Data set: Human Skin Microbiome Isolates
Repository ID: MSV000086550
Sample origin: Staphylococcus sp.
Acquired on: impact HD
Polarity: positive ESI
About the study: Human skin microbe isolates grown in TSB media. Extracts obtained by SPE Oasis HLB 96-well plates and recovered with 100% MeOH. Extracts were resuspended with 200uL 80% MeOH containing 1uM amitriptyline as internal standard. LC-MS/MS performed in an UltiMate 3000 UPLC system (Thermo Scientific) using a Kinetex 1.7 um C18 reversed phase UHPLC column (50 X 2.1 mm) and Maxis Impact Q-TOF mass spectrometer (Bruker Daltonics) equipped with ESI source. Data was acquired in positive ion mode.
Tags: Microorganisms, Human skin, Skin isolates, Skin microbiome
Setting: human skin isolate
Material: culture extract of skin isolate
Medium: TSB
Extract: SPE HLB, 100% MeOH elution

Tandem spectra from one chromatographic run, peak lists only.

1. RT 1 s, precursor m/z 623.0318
#1 540.004 1.00
#2 623.032 0.87
#3 477.986 0.40
#4 558.016 0.33
#5 393.965 0.26
#6 475.990 0.26
#7 455.983 0.23
#8 413.971 0.18
#9 415.967 0.15
#10 331.944 0.14
#11 351.952 0.10
#12 541.006 0.10
#13 289.932 0.08
#14 457.980 0.08
#15 353.948 0.06
#16 290.916 0.05
#17 373.957 0.05
#18 287.937 0.05

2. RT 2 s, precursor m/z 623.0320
#1 540.004 1.00
#2 623.032 0.91
#3 477.986 0.39
#4 558.016 0.34
#5 393.964 0.26
#6 475.990 0.24
#7 455.983 0.21
#8 413.971 0.15
#9 415.966 0.15
#10 331.944 0.13
#11 351.952 0.10
#12 541.007 0.10
#13 289.932 0.08
#14 457.978 0.07
#15 287.937 0.05
#16 353.948 0.05
#17 290.917 0.05
#18 269.925 0.05

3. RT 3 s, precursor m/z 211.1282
#1 154.053 1.00
#2 211.128 0.79
#3 138.106 0.71
#4 70.036 0.52
#5 98.034 0.48
#6 114.066 0.37
#7 183.131 0.34
#8 86.070 0.21
#9 153.044 0.19
#10 155.136 0.16
#11 104.988 0.13
#12 123.000 0.13
#13 72.015 0.13
#14 194.099 0.09
#15 135.000 0.09
#16 125.048 0.09
#17 209.115 0.07
#18 92.995 0.07

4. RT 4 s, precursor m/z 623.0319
#1 540.004 1.00
#2 623.032 0.90
#3 477.986 0.39
#4 558.015 0.33
#5 475.990 0.25
#6 393.964 0.25
#7 455.983 0.21
#8 413.971 0.17
#9 415.966 0.14
#10 331.944 0.13
#11 541.007 0.10
#12 351.952 0.09
#13 457.978 0.07
#14 289.932 0.06
#15 353.948 0.06
#16 125.969 0.05
#17 290.916 0.05
#18 395.960 0.05

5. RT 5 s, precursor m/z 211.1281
#1 154.053 1.00
#2 138.105 0.92
#3 211.129 0.70
#4 70.036 0.67
#5 183.131 0.40
#6 98.034 0.39
#7 114.067 0.30
#8 153.046 0.22
#9 135.001 0.19
#10 123.000 0.17
#11 155.135 0.14
#12 104.989 0.11
#13 127.063 0.09
#14 86.070 0.09
#15 166.103 0.08
#16 116.990 0.07
#17 155.059 0.07
#18 148.999 0.06

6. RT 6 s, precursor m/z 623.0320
#1 540.005 1.00
#2 623.032 0.90
#3 477.986 0.39
#4 558.015 0.34
#5 475.990 0.25
#6 393.964 0.23
#7 455.983 0.21
#8 413.971 0.16
#9 415.966 0.15
#10 331.944 0.13
#11 351.952 0.10
#12 541.007 0.09
#13 289.932 0.08
#14 457.979 0.07
#15 290.916 0.05
#16 287.936 0.05
#17 373.956 0.05
#18 269.924 0.05

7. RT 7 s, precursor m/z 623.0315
#1 540.004 1.00
#2 623.031 0.89
#3 477.985 0.40
#4 558.014 0.34
#5 475.990 0.26
#6 393.964 0.24
#7 455.983 0.22
#8 413.971 0.17
#9 415.967 0.15
#10 331.944 0.15
#11 351.951 0.10
#12 541.007 0.10
#13 289.932 0.09
#14 457.979 0.07
#15 269.925 0.06
#16 290.916 0.05
#17 353.948 0.05
#18 125.968 0.05

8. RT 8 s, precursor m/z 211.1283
#1 154.053 1.00
#2 211.128 0.71
#3 138.106 0.65
#4 70.036 0.52
#5 98.034 0.44
#6 114.067 0.44
#7 183.132 0.43
#8 153.045 0.17
#9 155.134 0.15
#10 123.001 0.15
#11 104.989 0.15
#12 110.037 0.14
#13 72.015 0.12
#14 112.003 0.11
#15 155.060 0.11
#16 135.001 0.11
#17 86.069 0.10
#18 137.048 0.08

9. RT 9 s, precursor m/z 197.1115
#1 154.053 1.00
#2 124.089 0.45
#3 70.036 0.36
#4 98.034 0.32
#5 98.949 0.31
#6 150.949 0.27
#7 132.935 0.27
#8 197.110 0.23
#9 153.045 0.21
#10 169.113 0.18
#11 124.996 0.18
#12 112.003 0.16
#13 116.961 0.15
#14 72.053 0.13
#15 72.908 0.12
#16 136.999 0.11
#17 142.932 0.10
#18 100.050 0.10

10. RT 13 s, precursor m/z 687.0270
#1 190.089 1.00
#2 622.029 0.28
#3 148.992 0.11
#4 685.272 0.09
#5 130.980 0.08
#6 191.093 0.07
#7 191.062 0.06
#8 623.041 0.06
#9 85.002 0.05
#10 97.005 0.05
#11 377.013 0.05

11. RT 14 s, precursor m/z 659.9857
#1 191.060 1.00
#2 219.069 0.81
#3 254.971 0.17
#4 359.154 0.16
#5 104.968 0.15
#6 186.975 0.15
#7 177.041 0.14
#8 354.994 0.13
#9 350.911 0.12
#10 268.983 0.12
#11 333.002 0.12
#12 268.902 0.11
#13 172.959 0.11
#14 200.026 0.11
#15 355.071 0.11
#16 246.911 0.10
#17 177.006 0.10
#18 244.939 0.09

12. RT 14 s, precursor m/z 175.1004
#1 70.036 1.00
#2 130.075 0.26
#3 116.045 0.11
#4 71.040 0.06
#5 158.073 0.05
#6 112.064 0.05
#7 118.995 0.05
#8 72.053 0.04
#9 137.008 0.03

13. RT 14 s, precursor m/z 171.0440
#1 134.038 1.00
#2 152.050 0.34
#3 124.053 0.12
#4 135.042 0.11
#5 106.040 0.05

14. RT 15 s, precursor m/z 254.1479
#1 195.096 1.00
#2 167.099 0.42
#3 125.048 0.24
#4 98.034 0.14
#5 194.112 0.12
#6 254.148 0.08
#7 196.099 0.07
#8 70.036 0.05
#9 122.073 0.04

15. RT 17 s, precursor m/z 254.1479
#1 195.096 1.00
#2 167.099 0.44
#3 125.048 0.24
#4 98.034 0.13
#5 194.112 0.12
#6 254.148 0.08
#7 196.099 0.08
#8 122.074 0.04
#9 70.036 0.04
#10 166.115 0.04
#11 168.102 0.03

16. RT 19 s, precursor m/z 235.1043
#1 110.047 1.00
#2 235.104 0.40
#3 162.083 0.15
#4 82.025 0.08
#5 217.092 0.08
#6 207.108 0.07
#7 93.019 0.06
#8 83.033 0.06
#9 154.053 0.06
#10 70.036 0.05
#11 166.042 0.05
#12 121.016 0.04
#13 111.050 0.04
#14 81.017 0.03
#15 149.050 0.03
#16 137.049 0.03

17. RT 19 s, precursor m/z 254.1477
#1 195.096 1.00
#2 167.099 0.47
#3 125.048 0.27
#4 98.035 0.13
#5 194.112 0.12
#6 254.147 0.08
#7 196.099 0.07
#8 70.036 0.05
#9 122.073 0.04
#10 168.102 0.04
#11 166.114 0.03
#12 110.047 0.03

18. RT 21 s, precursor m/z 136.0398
#1 119.012 1.00
#2 136.040 0.39
#3 91.998 0.23
#4 120.014 0.08
#5 94.014 0.06
#6 109.026 0.04

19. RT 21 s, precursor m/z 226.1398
#1 125.048 1.00
#2 209.112 0.81
#3 154.053 0.51
#4 181.115 0.19
#5 70.036 0.13
#6 84.054 0.11
#7 153.046 0.09
#8 112.051 0.06
#9 210.115 0.05
#10 226.140 0.05
#11 136.090 0.04
#12 126.052 0.04
#13 98.034 0.04

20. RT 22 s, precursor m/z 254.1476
#1 195.096 1.00
#2 167.099 0.55
#3 125.048 0.26
#4 194.111 0.20
#5 98.034 0.16
#6 254.148 0.10
#7 196.099 0.07
#8 166.114 0.06
#9 122.073 0.05
#10 70.036 0.05
#11 168.102 0.04

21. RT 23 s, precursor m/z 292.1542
#1 84.053 1.00
#2 136.054 0.75
#3 275.126 0.61
#4 107.024 0.59
#5 202.106 0.26
#6 247.130 0.25
#7 146.039 0.25
#8 120.057 0.21
#9 169.078 0.19
#10 85.012 0.18
#11 129.080 0.17
#12 112.052 0.15
#13 110.047 0.14
#14 163.067 0.12
#15 113.010 0.09
#16 135.046 0.08
#17 119.026 0.08
#18 292.154 0.07

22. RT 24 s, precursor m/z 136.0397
#1 119.012 1.00
#2 136.040 0.44
#3 91.998 0.23
#4 120.014 0.07
#5 94.013 0.07
#6 109.026 0.05

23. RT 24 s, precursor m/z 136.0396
#1 119.012 1.00
#2 136.040 0.44
#3 91.998 0.19
#4 120.014 0.09
#5 94.013 0.08
#6 109.026 0.05

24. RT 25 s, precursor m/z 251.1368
#1 195.096 1.00
#2 167.099 0.31
#3 125.048 0.21
#4 110.047 0.19
#5 98.034 0.10
#6 178.115 0.06
#7 194.112 0.06
#8 196.099 0.04
#9 70.036 0.03
#10 251.136 0.03
#11 122.073 0.03

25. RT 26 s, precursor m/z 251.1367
#1 195.096 1.00
#2 110.047 0.48
#3 167.099 0.31
#4 125.048 0.22
#5 178.115 0.15
#6 98.034 0.10
#7 251.136 0.08
#8 194.111 0.05
#9 196.099 0.04
#10 70.036 0.03
#11 166.042 0.03
#12 223.140 0.03
#13 93.019 0.03
#14 122.073 0.03

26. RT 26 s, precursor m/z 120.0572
#1 103.029 1.00
#2 91.028 0.59
#3 77.010 0.53
#4 120.057 0.15
#5 104.032 0.13
#6 95.023 0.13
#7 118.042 0.11
#8 92.033 0.09
#9 102.022 0.09
#10 105.020 0.09
#11 78.014 0.06
#12 81.005 0.04
#13 93.030 0.03

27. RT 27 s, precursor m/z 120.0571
#1 103.029 1.00
#2 91.027 0.52
#3 77.010 0.47
#4 104.032 0.21
#5 120.057 0.19
#6 92.031 0.16
#7 118.041 0.15
#8 95.023 0.14
#9 102.021 0.13
#10 105.019 0.11
#11 93.043 0.09
#12 81.006 0.07
#13 117.034 0.06
#14 78.013 0.06
#15 96.027 0.05
#16 65.009 0.03
#17 106.024 0.03

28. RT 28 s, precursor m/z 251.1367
#1 195.095 1.00
#2 110.047 0.67
#3 167.099 0.36
#4 125.048 0.23
#5 178.116 0.18
#6 98.034 0.12
#7 251.136 0.10
#8 70.036 0.06
#9 194.112 0.06
#10 84.053 0.05
#11 83.033 0.05
#12 93.018 0.05
#13 166.041 0.04
#14 95.034 0.04
#15 196.100 0.04
#16 120.058 0.04
#17 82.025 0.04
#18 122.073 0.04

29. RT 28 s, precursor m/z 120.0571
#1 103.029 1.00
#2 91.028 0.57
#3 77.010 0.35
#4 118.043 0.15
#5 104.031 0.14
#6 95.024 0.13
#7 102.022 0.12
#8 120.056 0.10
#9 105.020 0.10
#10 78.014 0.05
#11 93.030 0.05
#12 92.030 0.05
#13 65.009 0.04
#14 106.024 0.03

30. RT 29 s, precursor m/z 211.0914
#1 211.092 1.00
#2 114.031 0.83
#3 98.034 0.77
#4 70.036 0.52
#5 86.033 0.29
#6 165.082 0.26
#7 168.037 0.20
#8 84.054 0.16
#9 170.050 0.12
#10 193.079 0.12
#11 68.020 0.11
#12 110.046 0.10
#13 96.018 0.09
#14 91.028 0.09
#15 84.017 0.09
#16 134.037 0.08
#17 120.057 0.08
#18 186.048 0.08
